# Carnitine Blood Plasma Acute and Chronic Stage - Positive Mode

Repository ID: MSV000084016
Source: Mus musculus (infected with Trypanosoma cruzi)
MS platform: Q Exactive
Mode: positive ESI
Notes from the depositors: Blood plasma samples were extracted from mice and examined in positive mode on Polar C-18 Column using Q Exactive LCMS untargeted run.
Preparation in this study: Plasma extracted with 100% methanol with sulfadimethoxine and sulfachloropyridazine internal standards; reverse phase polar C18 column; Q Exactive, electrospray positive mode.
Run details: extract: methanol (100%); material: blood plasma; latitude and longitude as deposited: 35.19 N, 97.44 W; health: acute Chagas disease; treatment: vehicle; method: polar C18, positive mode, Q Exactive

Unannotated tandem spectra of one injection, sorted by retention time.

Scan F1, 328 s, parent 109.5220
mass = [67.0549, 71.9409, 72.9377, 74.9983, 77.9993, 86.0069, 87.0045, 96.0097, 98.0140];
rel = [3, 3, 4, 4, 11, 3, 100, 13, 12];

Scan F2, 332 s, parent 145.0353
mass = [60.9872, 62.9297, 78.9977, 97.0080, 99.0445, 103.9561, 104.0090, 121.9663, 122.0194, 140.0296, 145.0352];
rel = [3, 11, 5, 13, 6, 4, 4, 28, 100, 5, 17];

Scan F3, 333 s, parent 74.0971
mass = [56.0502, 57.0342, 57.0705, 74.0970];
rel = [26, 11, 2, 100];

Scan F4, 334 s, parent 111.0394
mass = [78.9992, 88.0047, 97.0099, 100.0112, 106.0152];
rel = [3, 100, 52, 3, 3];

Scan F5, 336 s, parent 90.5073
mass = [70.0656, 72.0451, 72.0814, 83.9965];
rel = [6, 8, 100, 5];

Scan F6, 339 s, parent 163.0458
mass = [80.9308, 80.9456, 84.9602, 98.9557, 116.9664, 121.9571, 122.0192, 138.0343, 139.9822, 140.0298, 163.0459];
rel = [5, 13, 4, 4, 18, 9, 7, 9, 40, 100, 55];

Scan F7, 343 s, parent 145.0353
mass = [62.9297, 78.9975, 97.0080, 99.0444, 103.9558, 104.0087, 121.9663, 122.0194, 140.0297, 145.0353];
rel = [13, 6, 13, 5, 4, 3, 33, 100, 5, 17];

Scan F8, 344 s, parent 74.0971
mass = [56.0502, 57.0342, 57.0707, 74.0970];
rel = [25, 9, 2, 100];

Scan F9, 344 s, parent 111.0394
mass = [78.9992, 88.0047, 97.0099, 100.0119];
rel = [4, 100, 54, 5];

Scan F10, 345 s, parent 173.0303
mass = [80.9932, 89.9404, 99.0037, 104.0089, 107.9507, 122.0194, 125.9611, 130.9664, 131.9679, 132.0036, 145.0352, 148.9770, 149.9787, 150.0142, 173.0300];
rel = [4, 4, 31, 5, 6, 100, 3, 6, 6, 39, 14, 6, 7, 90, 19];

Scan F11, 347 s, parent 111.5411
mass = [57.9356, 78.9996, 88.0047, 89.0024, 97.0099, 98.0076, 100.0112, 106.0153, 107.0129];
rel = [3, 4, 100, 84, 45, 47, 15, 3, 3];

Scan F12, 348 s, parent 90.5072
mass = [65.0902, 72.0814];
rel = [5, 100];

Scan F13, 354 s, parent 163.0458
mass = [80.9307, 80.9456, 84.9603, 98.9561, 105.0340, 116.9664, 121.9570, 122.0192, 138.0343, 139.9822, 140.0298, 163.0460];
rel = [6, 12, 4, 3, 4, 19, 9, 7, 7, 39, 100, 60];

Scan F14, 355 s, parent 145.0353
mass = [60.9871, 62.9297, 78.9976, 97.0080, 99.0444, 103.9559, 104.0089, 121.9663, 122.0194, 140.0298, 145.0353];
rel = [3, 16, 6, 11, 6, 5, 4, 41, 100, 5, 21];

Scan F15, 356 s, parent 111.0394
mass = [78.9994, 88.0047, 97.0099, 100.0112];
rel = [4, 100, 53, 3];

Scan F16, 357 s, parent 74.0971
mass = [56.0502, 57.0342, 57.0705, 74.0970];
rel = [22, 8, 2, 100];

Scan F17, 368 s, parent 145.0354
mass = [60.9872, 62.9297, 78.9975, 97.0080, 99.0444, 100.1124, 103.9559, 104.0088, 121.9663, 122.0194, 140.0297, 145.0353];
rel = [3, 24, 7, 11, 7, 3, 7, 4, 49, 100, 7, 22];

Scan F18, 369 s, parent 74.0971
mass = [56.0503, 57.0342, 57.0706, 74.0970];
rel = [19, 9, 2, 100];

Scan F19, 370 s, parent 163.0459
mass = [80.9309, 80.9456, 84.9603, 98.9560, 105.0340, 116.9664, 121.9570, 122.0193, 138.0338, 139.9823, 140.0298, 163.0461];
rel = [8, 12, 5, 4, 5, 17, 12, 8, 6, 41, 100, 65];

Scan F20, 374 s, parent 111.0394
mass = [78.9992, 88.0047, 97.0099, 100.0113, 106.0150];
rel = [4, 100, 53, 4, 3];

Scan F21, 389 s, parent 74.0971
mass = [56.0502, 57.0342, 57.0706, 74.0970];
rel = [20, 9, 2, 100];

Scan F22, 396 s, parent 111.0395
mass = [78.9993, 88.0047, 97.0099, 100.0117];
rel = [5, 100, 57, 4];

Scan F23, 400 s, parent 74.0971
mass = [56.0502, 57.0342, 57.0706, 70.6257, 74.0970];
rel = [16, 8, 2, 1, 100];

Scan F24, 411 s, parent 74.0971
mass = [56.0502, 57.0342, 57.0706, 70.7201, 74.0970];
rel = [17, 7, 2, 1, 100];

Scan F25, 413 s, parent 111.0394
mass = [78.9992, 88.0047, 97.0099, 100.0113, 106.0152];
rel = [5, 100, 54, 6, 4];

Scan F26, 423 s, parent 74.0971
mass = [56.0503, 57.0343, 57.0706, 70.1734, 74.0970];
rel = [14, 6, 1, 2, 100];

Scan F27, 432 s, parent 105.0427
mass = [53.0397, 60.0813, 61.0848, 86.9144, 105.0454];
rel = [26, 27, 88, 23, 100];

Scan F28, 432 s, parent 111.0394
mass = [78.9994, 88.0047, 97.0099, 100.0112, 106.0153];
rel = [5, 100, 54, 5, 3];

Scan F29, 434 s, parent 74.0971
mass = [56.0502, 57.0343, 57.0706, 70.1756, 74.0970];
rel = [14, 7, 2, 1, 100];

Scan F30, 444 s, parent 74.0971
mass = [56.0502, 57.0342, 57.0706, 74.0970];
rel = [12, 6, 1, 100];

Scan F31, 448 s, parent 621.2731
mass = [55.0550, 57.0706, 67.0548, 79.0548, 81.0704, 83.0497, 91.0546, 93.0704, 95.0858, 98.9847, 105.0700, 117.0702, 119.0857, 121.1014, 129.0549, 129.0698, 131.0858, 133.1012, 145.1011, 147.1171, 155.0103, 159.0813, 166.0783, 171.1168, 173.1322, 227.0466, 239.0479, 269.2263, 287.2361, 337.0232, 361.2737, 377.0553, 393.0889, 509.1485, 565.2120, 621.2724];
rel = [5, 26, 20, 15, 6, 63, 39, 14, 7, 33, 23, 5, 5, 4, 4, 6, 47, 6, 5, 15, 6, 4, 5, 4, 4, 5, 4, 4, 4, 36, 36, 14, 5, 18, 100, 41];

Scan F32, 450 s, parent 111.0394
mass = [78.9995, 88.0047, 97.0099, 100.0109];
rel = [4, 100, 52, 4];

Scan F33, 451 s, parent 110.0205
mass = [69.0453, 72.9376, 77.9993, 87.0045, 96.0098, 98.0138, 110.0202];
rel = [7, 5, 14, 100, 10, 8, 12];

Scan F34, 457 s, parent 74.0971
mass = [56.0502, 57.0343, 57.0706, 74.0970];
rel = [11, 6, 1, 100];

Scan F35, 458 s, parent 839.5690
mass = [86.0967, 115.8813, 125.0002, 184.0735, 185.0771, 839.5676];
rel = [23, 2, 4, 44, 3, 100];

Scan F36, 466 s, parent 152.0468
mass = [78.9994, 88.0047, 97.0099, 100.0148, 111.0205, 115.9643, 116.9723, 120.0257, 133.9747, 138.9800];
rel = [9, 98, 42, 6, 100, 32, 5, 4, 15, 8];

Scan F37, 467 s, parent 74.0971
mass = [56.0502, 57.0343, 57.0706, 74.0970];
rel = [11, 5, 1, 100];

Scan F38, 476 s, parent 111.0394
mass = [78.9993, 88.0047, 97.0099, 100.0110];
rel = [4, 100, 57, 5];

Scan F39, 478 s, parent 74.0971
mass = [56.0503, 57.0342, 57.0706, 74.0970];
rel = [11, 4, 1, 100];

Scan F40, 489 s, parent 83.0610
mass = [51.9056, 56.0502, 72.9799, 75.0920, 83.0608];
rel = [6, 31, 5, 6, 100];
